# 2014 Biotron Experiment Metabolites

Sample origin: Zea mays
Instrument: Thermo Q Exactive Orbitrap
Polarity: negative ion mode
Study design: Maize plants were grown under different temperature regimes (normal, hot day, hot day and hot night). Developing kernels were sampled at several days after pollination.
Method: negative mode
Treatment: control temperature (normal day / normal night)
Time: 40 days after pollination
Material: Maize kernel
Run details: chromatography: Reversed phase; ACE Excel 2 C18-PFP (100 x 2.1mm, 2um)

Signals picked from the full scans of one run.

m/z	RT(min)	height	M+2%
544.0846	8.02	4.0e4	-
78.9585	8.02	3.3e4	-
511.0989	8.03	4.2e4	-
499.1794	8.03	3.3e4	-
431.1913	8.04	1.4e5	-
113.0174	8.04	4.1e4	-
325.0923	8.06	1.2e5	-
112.9533	8.06	4.4e4	-
90.9801	8.06	3.0e4	-
75.0081	8.07	1.1e5	-
535.1100	8.07	4.4e4	-
178.9489	8.08	1.1e5	-
253.0717	8.08	8.9e4	-
91.0261	8.08	2.9e4	-
374.9057	8.10	3.8e4	-
112.9723	8.10	5.4e4	-
131.0713	8.10	4.7e4	-
140.9861	8.11	4.8e4	-
113.0174	8.11	4.1e4	-
367.1031	8.11	3.2e4	-
75.0081	8.12	9.4e4	-
327.1085	8.12	3.0e4	-
469.1918	8.12	5.9e4	-
315.0542	8.12	4.7e4	-
172.0979	8.13	7.1e4	-
650.1313	8.14	3.4e4	-
353.0513	8.14	2.9e4	-
582.1440	8.15	1.2e5	-
468.1503	8.15	1.1e5	-
551.1356	8.15	6.7e4	-
504.1269	8.15	3.2e4	-
112.9542	8.15	4.5e4	-
598.2756	8.15	3.5e4	-
185.0816	8.15	3.2e4	-
465.1026	8.17	9.6e4	-
113.0178	8.18	3.9e4	-
369.0454	8.18	3.4e4	-
419.1173	8.19	1.5e5	-
487.1049	8.19	4.8e4	-
96.9597	8.20	2.0e5	-
